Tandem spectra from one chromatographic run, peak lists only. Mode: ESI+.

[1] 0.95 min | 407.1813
133.0645; 19
175.0139; 7
187.1109; 10
188.1150; 9
234.1236; 6
295.0285; 8
345.1347; 10
351.0945; 29
361.1783; 14
365.1355; 200
401.2088; 146
401.2554; 15
401.2833; 11
401.3770; 18
407.1826; 999

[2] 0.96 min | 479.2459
351.0938; 32
365.1378; 55
381.1100; 27
401.2043; 34
407.1819; 999
407.2612; 18
419.1837; 251
462.2270; 49
479.2411; 941

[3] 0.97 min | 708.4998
133.0857; 36
177.1105; 28
221.1368; 10
233.1878; 14
274.2722; 24
277.2185; 35
321.2402; 14
365.1366; 99
366.1402; 97
381.1099; 26
407.1302; 16
407.1816; 231
407.2762; 11
419.1842; 266
438.1953; 17
462.2260; 40
479.2390; 999
479.3253; 304
579.3368; 13
691.4659; 134

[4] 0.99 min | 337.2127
59.0623; 307
133.0638; 72
159.1158; 25
187.1097; 28
198.9884; 12
256.2628; 39
274.2730; 453
279.0897; 15
301.1405; 999
301.1883; 12
301.2182; 11
319.2577; 12
337.2143; 393

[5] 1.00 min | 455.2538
59.0623; 393
268.2682; 16
274.2734; 16
301.1398; 33
315.1392; 25
337.2159; 50
371.1972; 95
371.2391; 11
371.2752; 14
379.9063; 11
381.1092; 999
381.1849; 16
381.2182; 43
381.2563; 27
381.2800; 11
381.3030; 14
455.2529; 878

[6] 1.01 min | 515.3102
59.0625; 180
119.0855; 7
371.1935; 5
381.1105; 49
455.1665; 142
455.2537; 113
457.2907; 7
497.3046; 9
513.6763; 7
515.3123; 999

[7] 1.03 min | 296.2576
57.0723; 12
59.0513; 10
121.0278; 31
149.0224; 999
205.0836; 167
279.1596; 187
296.2550; 180

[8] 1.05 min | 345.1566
256.2635; 242
262.9793; 16
263.1998; 13
283.2617; 14
296.2317; 16
300.2915; 36
301.2646; 14
318.1194; 34
318.3006; 999
327.2514; 11
328.0811; 60
328.2563; 14

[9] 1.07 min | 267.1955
57.0701; 18
79.0534; 20
98.9834; 999
109.1022; 19
116.9962; 16
119.0762; 24
133.0642; 72
133.1003; 32
135.0778; 27
155.0463; 363
161.1299; 28
179.0715; 47
207.1702; 51
211.1079; 238
235.1639; 32
245.1858; 23
245.2284; 32
262.9796; 33
263.1255; 281
263.1480; 26
263.1963; 72
263.2413; 43

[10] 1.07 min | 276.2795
57.0722; 18
69.0731; 20
70.0667; 19
129.0563; 19
151.1524; 19
155.0466; 197
199.1204; 24
207.1738; 18
209.1889; 24
211.1092; 207
220.1240; 22
227.2029; 45
234.1833; 37
245.1760; 37
258.2718; 67
259.1872; 37
262.9949; 34
263.1277; 184
263.2324; 51
267.1089; 24
267.1717; 381
276.2802; 999

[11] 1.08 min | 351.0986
133.0621; 21
159.1131; 10
163.0736; 52
168.0941; 10
205.0849; 13
276.2692; 12
276.2839; 12
277.0862; 10
299.3545; 16
302.1462; 29
313.1418; 69
321.2403; 199
335.1257; 953
335.1873; 12
335.2120; 25
335.2415; 14
343.1772; 38
343.2047; 13
343.2247; 39
343.2491; 18
351.0977; 999

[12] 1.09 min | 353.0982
74.0972; 12
149.0211; 14
159.1166; 16
163.0725; 21
302.1468; 17
308.2563; 13
313.1456; 49
321.2396; 116
335.1261; 545
343.1715; 24
343.2125; 27
343.2375; 14
350.9862; 22
351.0981; 999
351.1984; 56
351.2486; 37
351.2743; 18
353.1029; 115

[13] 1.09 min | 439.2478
119.0852; 340
133.0643; 119
134.0688; 30
135.0788; 143
136.0852; 62
144.0995; 28
199.1127; 33
200.1148; 34
207.1009; 110
208.1062; 157
261.1094; 95
263.1272; 124
264.1293; 188
321.2394; 51
335.1251; 306
351.0987; 471
353.1014; 40
353.1191; 46
356.2258; 31
381.3156; 42
398.2031; 999
398.3242; 453

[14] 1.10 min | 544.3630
88.1129; 153
124.9992; 61
184.0709; 999
207.1048; 62
261.1107; 97
263.1236; 76
264.1329; 142
335.1249; 142
351.0977; 281
398.2045; 642
398.3252; 350
398.3606; 46
439.1935; 126
439.2428; 164
439.2841; 66
440.2515; 183
458.2670; 80
475.2116; 79
475.2786; 626
475.3696; 50
526.3141; 53
527.1882; 48

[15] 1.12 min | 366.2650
88.1129; 999
101.0607; 12
145.0508; 12
149.0223; 13
151.0260; 11
158.1912; 12
207.0917; 11
246.2351; 23
254.2572; 12
264.2386; 24
281.2076; 10
282.2521; 25
298.3469; 442
300.2620; 164
317.1146; 429
317.1939; 12
317.2507; 14
317.2827; 20
366.2600; 101

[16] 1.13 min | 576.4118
124.9989; 16
133.0851; 19
184.0730; 554
277.2156; 17
385.2739; 53
447.2607; 14
526.2885; 54
550.3284; 47
559.3852; 58
568.3403; 999
576.4086; 327

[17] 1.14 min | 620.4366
121.0650; 11
133.0849; 48
149.0240; 13
165.0898; 23
177.1117; 29
184.0726; 185
233.1894; 43
277.2176; 55
279.1627; 18
321.2407; 18
385.2700; 46
447.2584; 34
491.2738; 18
491.2960; 12
526.2986; 33
550.3321; 49
559.3840; 131
568.3364; 999
576.4066; 608
603.4085; 89
603.4493; 11
620.4338; 599

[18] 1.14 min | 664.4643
133.0863; 45
165.0898; 21
177.1101; 46
184.0721; 88
233.1900; 48
259.2034; 25
277.2190; 106
321.2390; 35
385.2716; 37
447.2543; 21
491.2843; 36
526.2933; 51
550.3245; 21
559.3915; 124
568.3357; 999
576.4062; 451
603.4005; 117
603.4239; 59
620.3773; 25
620.4348; 914
647.4353; 77
664.4570; 629

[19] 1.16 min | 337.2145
59.0627; 857
133.0645; 85
155.1423; 19
159.1182; 17
165.1246; 15
187.1116; 21
234.9580; 16
235.1672; 18
235.2420; 37
245.2241; 66
253.2522; 21
256.2664; 55
263.2390; 86
274.2309; 20
274.2733; 999
281.2452; 82
299.2025; 20
299.2591; 475
316.1965; 17
316.2803; 47
319.2560; 23
337.2144; 222

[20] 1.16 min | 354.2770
59.0510; 72
87.0427; 35
88.1128; 261
133.0632; 81
159.1176; 47
175.1367; 41
187.1086; 41
203.1279; 31
235.2392; 32
245.2250; 99
256.2621; 38
263.1930; 36
263.2373; 122
274.2720; 999
281.2501; 90
299.2561; 494
316.2823; 64
337.1336; 37
337.1772; 50
337.2172; 439
337.2781; 90
354.2757; 105

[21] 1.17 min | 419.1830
59.0613; 15
133.0659; 13
135.0779; 17
149.0232; 24
199.0734; 163
207.1014; 88
208.1031; 22
209.1053; 18
212.2338; 22
225.0918; 19
263.1277; 138
265.1313; 31
299.1642; 276
317.1136; 68
338.9669; 26
356.9776; 17
397.1982; 794
397.2990; 19
399.1634; 17
399.2489; 999
399.3249; 83
419.1838; 716

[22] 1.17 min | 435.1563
119.0865; 21
199.0730; 57
199.1108; 18
207.0988; 31
208.1073; 11
228.9979; 20
263.1304; 53
264.1315; 13
265.1402; 13
275.1683; 12
299.1650; 143
317.1195; 28
337.2365; 24
380.3148; 9
397.2016; 384
399.2520; 520
399.3203; 46
399.3572; 25
419.1815; 700
419.2628; 12
419.3181; 37
435.1572; 999

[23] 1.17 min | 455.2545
59.0626; 159
119.0870; 18
299.1592; 15
397.1982; 36
399.2515; 35
419.1823; 61
435.1583; 162
435.3008; 13
448.3428; 999
455.2520; 126

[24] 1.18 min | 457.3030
59.0624; 127
119.0856; 16
133.0999; 21
135.0797; 13
156.1371; 20
157.1417; 19
161.1324; 51
299.1656; 12
337.2030; 18
397.1952; 24
397.2130; 18
399.2484; 48
419.1861; 54
419.3257; 10
435.1601; 135
435.2857; 16
448.3406; 999
455.1700; 207
455.2552; 203
455.3143; 12
457.2982; 187

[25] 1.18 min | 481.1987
156.1388; 32
157.1405; 13
161.1323; 49
317.1163; 14
355.2131; 16
397.2094; 45
399.2034; 12
399.2512; 51
399.3523; 27
419.1863; 60
435.1596; 161
448.2862; 35
448.3392; 999
455.1682; 192
455.2145; 12
455.2502; 171
455.2826; 33
457.2954; 324
457.3526; 41
457.4051; 10
481.1982; 504

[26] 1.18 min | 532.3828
121.0659; 46
133.0847; 122
165.0879; 41
177.1131; 55
209.1106; 42
233.1913; 56
277.2151; 60
317.1121; 44
403.2392; 95
419.1849; 74
435.1613; 125
448.3413; 999
455.1701; 276
455.2522; 175
457.1787; 40
457.2972; 376
457.3498; 50
481.2013; 771
481.2994; 61
481.3403; 39
515.3563; 338
532.3808; 986

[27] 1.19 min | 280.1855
57.0719; 31
121.0285; 46
122.0312; 39
149.0230; 999
150.0264; 984
205.0846; 54
206.0884; 153
212.2374; 35
224.1006; 10
255.2307; 19
272.2579; 57

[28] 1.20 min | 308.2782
89.0611; 17
101.0596; 18
121.0278; 42
122.0302; 40
133.0826; 16
149.0228; 926
150.0260; 999
151.0963; 67
167.0323; 16
168.0372; 13
191.0609; 12
205.0875; 39
206.0889; 83
212.2424; 11
255.2295; 11
272.2550; 19
280.1037; 22
280.1616; 149
291.2496; 98

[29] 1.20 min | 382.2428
87.0458; 76
115.0807; 98
149.0242; 329
150.0270; 319
195.1214; 205
280.1642; 259
291.2516; 190
294.2037; 136
308.2163; 67
311.1476; 78
311.2183; 109
311.2544; 84
334.2143; 104
335.2162; 174
335.2782; 999
352.1073; 119
352.1920; 83
352.2366; 348
352.2704; 131
352.3108; 270
365.2299; 85
382.2452; 206

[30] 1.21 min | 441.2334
59.0627; 707
119.0852; 294
133.0674; 281
203.1252; 231
245.1100; 190
280.1581; 223
291.2498; 353
294.1843; 179
308.2465; 203
309.2285; 153
311.2576; 194
335.2778; 999
352.1933; 152
352.2364; 270
352.2910; 250
382.2270; 249
382.2695; 726
382.3608; 181
395.2599; 841
412.2909; 814
424.3294; 201
441.2272; 356

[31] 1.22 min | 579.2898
135.0809; 46
165.0912; 24
177.1154; 22
209.1145; 26
233.1896; 41
277.2164; 60
280.1596; 24
281.1354; 52
301.1412; 999
335.2798; 31
359.2070; 141
382.2730; 29
395.1013; 27
415.2115; 396
451.1662; 28
452.1644; 78
471.2731; 353
471.3337; 359
488.1505; 60
488.3070; 204
488.3582; 676
562.2771; 68

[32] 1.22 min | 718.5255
133.0836; 54
177.1112; 40
301.1408; 999
359.2092; 52
395.2666; 26
396.1021; 31
415.2101; 174
441.2268; 32
452.1688; 93
471.2725; 164
471.3318; 179
488.2996; 85
488.3585; 427
547.3328; 81
562.2852; 64
579.1934; 30
579.2552; 48
579.2980; 133
579.3531; 173
579.5272; 34
701.4858; 29
718.5292; 842

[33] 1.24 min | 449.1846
59.0635; 17
85.0296; 37
117.0096; 62
144.1004; 26
147.0186; 61
149.0371; 20
165.0303; 47
213.0056; 25
231.1054; 29
239.1481; 31
243.0184; 200
249.1112; 30
292.2610; 20
301.1412; 787
309.2300; 19
361.0938; 34
417.1584; 51
424.2454; 22
424.3418; 999
432.1675; 18
432.1871; 21
449.1866; 559

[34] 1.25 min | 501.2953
59.0628; 239
147.0195; 29
165.0332; 24
231.1042; 12
243.0181; 119
292.2519; 11
301.1397; 217
309.2215; 12
361.0949; 18
407.1610; 14
416.2030; 14
417.1569; 43
419.1878; 14
424.2633; 21
424.3405; 326
432.1750; 16
432.1916; 11
449.1862; 356
449.2860; 47
449.3461; 999
484.3460; 21
501.2964; 303

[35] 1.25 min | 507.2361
59.0628; 149
243.0160; 94
249.1140; 14
301.1404; 154
309.2043; 20
361.0984; 25
407.3422; 15
416.2199; 15
417.1516; 14
424.3471; 252
432.1730; 28
449.1845; 326
449.2452; 20
449.2761; 55
449.3430; 999
484.3712; 22
501.1647; 13
501.1996; 15
501.2951; 508
501.3820; 24
501.4138; 38
507.2397; 126

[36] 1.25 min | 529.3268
59.0624; 121
124.9988; 18
184.0728; 718
243.0200; 20
301.1421; 73
386.2732; 19
417.1608; 32
419.1783; 27
424.3457; 147
449.1902; 173
449.2797; 25
449.3470; 417
501.2606; 18
501.3040; 220
501.3773; 24
502.3350; 21
503.2285; 23
503.2509; 17
507.2383; 117
520.3400; 999
520.4417; 18
529.3255; 402

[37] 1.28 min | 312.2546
57.0726; 96
59.0615; 45
121.0704; 144
121.0966; 64
135.0796; 999
137.0895; 85
137.1019; 51
169.1212; 57
183.1035; 332
193.1158; 99
193.1233; 101
234.2209; 67
251.1956; 69
262.9843; 47
287.2238; 86
295.1850; 37
295.2352; 50
295.2618; 50
304.1865; 253
304.2112; 76
304.3005; 354
312.2525; 205

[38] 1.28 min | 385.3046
59.0625; 68
88.1114; 22
119.0855; 20
135.1180; 19
149.0557; 25
183.0996; 21
212.2411; 18
240.2665; 118
295.1802; 29
295.2306; 20
304.2259; 17
312.2513; 24
315.1442; 18
315.2590; 35
319.1111; 38
319.1670; 167
319.2471; 35
332.2037; 34
332.2282; 28
332.2738; 18
332.3282; 999
368.2769; 36

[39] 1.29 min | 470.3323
147.1144; 27
223.0521; 93
240.2688; 29
241.0661; 21
243.0183; 47
271.2093; 32
279.1132; 31
297.1333; 20
319.0463; 51
319.1730; 28
332.3309; 295
335.1791; 24
375.1130; 132
385.1940; 26
385.2834; 26
385.3436; 33
411.2404; 26
431.1718; 999
431.2640; 51
431.3118; 23
453.3039; 29
470.3346; 67

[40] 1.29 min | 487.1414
223.0533; 81
271.2039; 52
279.1139; 50
319.0466; 52
319.1711; 54
332.3307; 387
335.1797; 80
375.1182; 156
385.1954; 48
385.3247; 31
411.2495; 66
431.1745; 999
431.2275; 36
431.2633; 121
431.3383; 29
453.3330; 38
470.1392; 64
470.1794; 57
470.2419; 30
470.3305; 113
470.3745; 53
487.1414; 316

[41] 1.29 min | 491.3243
59.0637; 36
184.0728; 104
223.0514; 74
240.2717; 32
279.1162; 32
319.0535; 47
319.1554; 32
332.3296; 246
335.1799; 38
375.1170; 138
431.1761; 999
453.3059; 58
470.2476; 31
470.2849; 39
470.3313; 61
470.3546; 60
487.1393; 364
487.2003; 37
487.2246; 89
487.2779; 57
487.3952; 60
491.3268; 585

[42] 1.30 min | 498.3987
133.0856; 143
184.0732; 190
223.0470; 54
319.0483; 84
319.1643; 47
327.1989; 244
332.3273; 199
375.1007; 84
375.1181; 51
431.1766; 867
431.2697; 52
470.1490; 42
470.3152; 108
481.3725; 71
487.1465; 283
487.1765; 48
487.2093; 70
487.3216; 45
491.1929; 90
491.2609; 85
491.3269; 999
498.3991; 521

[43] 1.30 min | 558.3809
59.0516; 15
88.1131; 63
327.2058; 20
354.2856; 17
385.2719; 999
413.2662; 447
431.1705; 60
481.3822; 18
487.1298; 16
491.2401; 34
491.3254; 97
498.3091; 31
498.3513; 23
498.3790; 27
498.4115; 37
508.2857; 92
526.2928; 919
537.3865; 18
554.2849; 274
554.3605; 39
554.4257; 38
558.3797; 168

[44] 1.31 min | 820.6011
133.0859; 47
177.1116; 36
221.1397; 13
247.2040; 39
291.2306; 70
317.2449; 11
335.2568; 17
385.2742; 120
413.2698; 47
491.2832; 29
491.3149; 15
498.3878; 11
526.2913; 165
554.2896; 41
558.3483; 12
558.3954; 36
617.4250; 204
634.3598; 34
634.4530; 999
635.3835; 57
803.5722; 13
820.5973; 635

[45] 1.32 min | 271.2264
59.0613; 586
67.0554; 500
69.0733; 253
95.0916; 149
119.0908; 999
123.0775; 169
127.0868; 516
128.0628; 690
137.0598; 357
146.0946; 184
257.2085; 734

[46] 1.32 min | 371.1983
57.0729; 11
59.0622; 18
83.0507; 14
147.1165; 20
159.0199; 199
193.1223; 15
211.0489; 10
215.0827; 105
221.1154; 17
249.1740; 17
253.1432; 20
271.1508; 9
279.1766; 12
281.2102; 38
292.9930; 9
297.2411; 9
309.2049; 98
314.2131; 11
341.0968; 30
358.2581; 14
358.3684; 338
371.1979; 999

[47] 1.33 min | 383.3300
133.0630; 20
147.0794; 11
147.1182; 19
159.0199; 163
165.0296; 12
211.0535; 17
215.0825; 90
249.1146; 15
281.2111; 25
301.1395; 65
309.2061; 56
358.2582; 12
358.3692; 174
370.0212; 12
371.1979; 999
383.3289; 181

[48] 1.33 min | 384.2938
59.0510; 23
88.1120; 62
117.0901; 17
133.0652; 32
147.1131; 14
159.0197; 80
175.1335; 20
215.0812; 68
233.1731; 16
249.1123; 16
281.2169; 16
301.1386; 87
302.1436; 20
309.2047; 38
358.2903; 20
358.3691; 185
366.3156; 16
367.2689; 71
370.0246; 12
371.1983; 999
371.2840; 17
384.2922; 34

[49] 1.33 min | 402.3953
72.0831; 18
88.1115; 20
133.0647; 17
159.0220; 48
175.1426; 17
215.0854; 51
249.1140; 39
281.2044; 21
301.1457; 121
302.1478; 24
309.2036; 41
349.3175; 22
358.3681; 130
367.2723; 111
367.3004; 25
371.1982; 999
383.2655; 23
383.3320; 310
384.2833; 19
384.3028; 28
384.3380; 151
402.3954; 570

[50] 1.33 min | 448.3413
147.1145; 34
215.0848; 29
215.1465; 27
223.0529; 84
271.2071; 39
279.1158; 56
301.1370; 41
302.1361; 31
319.0516; 59
335.1767; 58
358.3737; 98
367.2685; 86
371.1990; 592
375.1125; 165
383.3332; 220
384.3344; 97
384.3640; 33
385.2858; 33
402.3476; 62
402.3921; 702
431.1768; 999
448.3424; 825

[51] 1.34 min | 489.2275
59.0627; 422
119.0871; 175
120.0877; 113
133.0634; 578
135.0791; 94
231.1028; 131
233.1186; 90
249.1135; 999
309.1729; 146
371.1985; 309
375.1112; 130
383.3269; 125
402.3955; 352
416.2167; 111
425.2303; 153
431.1732; 887
443.2593; 71
448.3389; 665
460.2736; 267
460.3370; 68
472.2800; 204
489.2280; 526

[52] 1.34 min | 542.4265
133.0855; 145
177.1157; 71
231.0985; 61
233.1168; 61
249.1107; 405
309.1724; 67
371.1955; 86
371.2179; 185
375.1134; 71
383.3276; 63
402.3931; 149
416.2105; 89
425.2299; 77
431.1715; 470
448.3424; 353
460.2705; 112
472.2810; 143
489.2324; 382
489.2656; 61
489.3096; 113
525.3901; 78
542.4247; 999

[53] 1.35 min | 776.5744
133.0851; 57
177.1115; 50
221.1384; 12
371.2252; 14
403.2303; 14
431.1760; 16
489.2304; 13
503.3078; 16
529.3729; 71
542.4280; 36
546.3977; 210
547.3314; 185
591.3592; 84
715.5112; 13
715.5356; 10
732.5487; 999
759.5439; 13
776.5728; 836

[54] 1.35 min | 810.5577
133.0845; 33
177.1112; 30
291.2258; 10
529.3707; 49
542.4202; 25
546.3979; 99
547.3343; 102
591.3580; 138
715.5310; 10
732.5448; 712
759.5296; 13
774.0754; 13
776.5734; 999
793.5309; 26
810.5576; 375

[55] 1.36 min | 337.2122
59.0627; 999
149.0209; 188
150.0262; 156
153.1281; 13
187.1140; 18
206.0892; 34
279.2329; 27
280.1607; 37
280.1849; 22
297.2412; 29

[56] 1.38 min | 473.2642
59.0628; 575
119.0864; 17
177.1140; 13
283.1755; 63
341.2711; 27
353.1954; 10
369.2005; 22
400.2695; 15
400.3423; 590
437.3390; 34
437.3544; 15
454.1707; 139
454.2058; 11
454.3050; 28
454.3708; 123
456.2482; 21
471.1294; 18
471.1676; 64
471.2724; 66
471.3195; 11
471.3536; 15
473.2630; 999

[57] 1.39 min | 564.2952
119.0851; 357
133.0644; 154
165.0912; 45
177.1156; 42
184.0728; 189
247.2026; 54
279.1245; 66
291.2302; 97
315.1832; 28
359.2064; 203
361.2775; 103
400.3421; 120
413.1968; 125
454.1692; 40
471.1493; 33
473.2689; 459
485.3480; 548
496.3392; 437
502.3027; 279
502.3706; 999
547.2706; 531
564.2920; 199

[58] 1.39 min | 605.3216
59.0623; 221
119.0846; 43
133.0648; 91
184.0714; 74
247.2083; 43
279.1237; 128
291.2288; 52
359.2061; 137
361.2742; 95
400.3349; 56
413.1970; 147
473.2660; 313
485.3512; 378
496.3426; 387
502.3037; 207
502.3758; 596
547.2703; 569
564.1674; 41
564.2036; 49
564.2879; 132
564.3098; 70
605.3165; 999

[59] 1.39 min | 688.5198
89.0600; 12
133.0848; 66
177.1107; 41
184.0733; 56
221.1373; 13
265.1627; 8
413.1982; 8
459.2761; 9
473.2635; 16
485.3489; 24
496.3442; 18
502.2990; 11
502.3741; 31
503.3055; 180
547.2683; 36
564.2970; 12
605.3218; 102
605.4083; 10
605.4395; 9
610.3486; 113
671.4890; 23
688.5207; 999

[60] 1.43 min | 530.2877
146.9819; 70
159.0650; 232
291.2237; 107
303.1861; 90
313.2749; 117
315.1780; 346
366.2720; 76
381.2985; 471
389.2660; 491
410.3400; 82
441.2317; 79
441.3197; 747
447.1671; 311
447.2860; 80
447.4102; 74
458.3494; 604
459.2463; 213
501.3551; 58
513.2892; 73
518.2814; 85
518.3237; 999
530.2916; 807

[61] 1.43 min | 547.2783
59.0624; 220
119.0851; 158
133.0851; 206
159.0633; 138
184.0711; 167
292.2358; 180
315.1790; 298
381.3027; 405
389.2673; 797
393.3193; 160
403.2356; 130
404.2368; 180
410.3394; 156
441.3181; 603
447.1670; 285
458.3418; 415
459.2410; 160
518.3163; 505
518.3522; 172
530.2904; 931
530.3726; 999
547.2776; 453

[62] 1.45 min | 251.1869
55.0602; 22
57.0750; 28
59.0525; 74
121.0261; 22
133.0652; 23
135.0810; 34
135.0856; 26
149.0217; 999
163.0658; 19
163.1088; 28
179.1040; 59
179.1109; 122
191.0790; 20
205.1008; 21
205.1327; 64
205.1752; 35
209.0681; 21
218.1127; 22
220.1163; 70
235.1088; 30
235.1693; 533
251.1862; 62

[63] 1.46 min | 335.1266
149.0216; 32
149.0618; 29
205.0994; 14
209.0806; 13
235.1668; 68
240.2681; 169
251.1934; 28
315.1226; 16
332.1374; 11
332.1640; 22
332.2018; 13
332.2285; 20
332.2545; 17
332.3299; 999
335.1229; 150

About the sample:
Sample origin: Mus musculus
Method: QTOF positive mode
Time: 1 year old
Material: retinal tissue
Sex: female
Project: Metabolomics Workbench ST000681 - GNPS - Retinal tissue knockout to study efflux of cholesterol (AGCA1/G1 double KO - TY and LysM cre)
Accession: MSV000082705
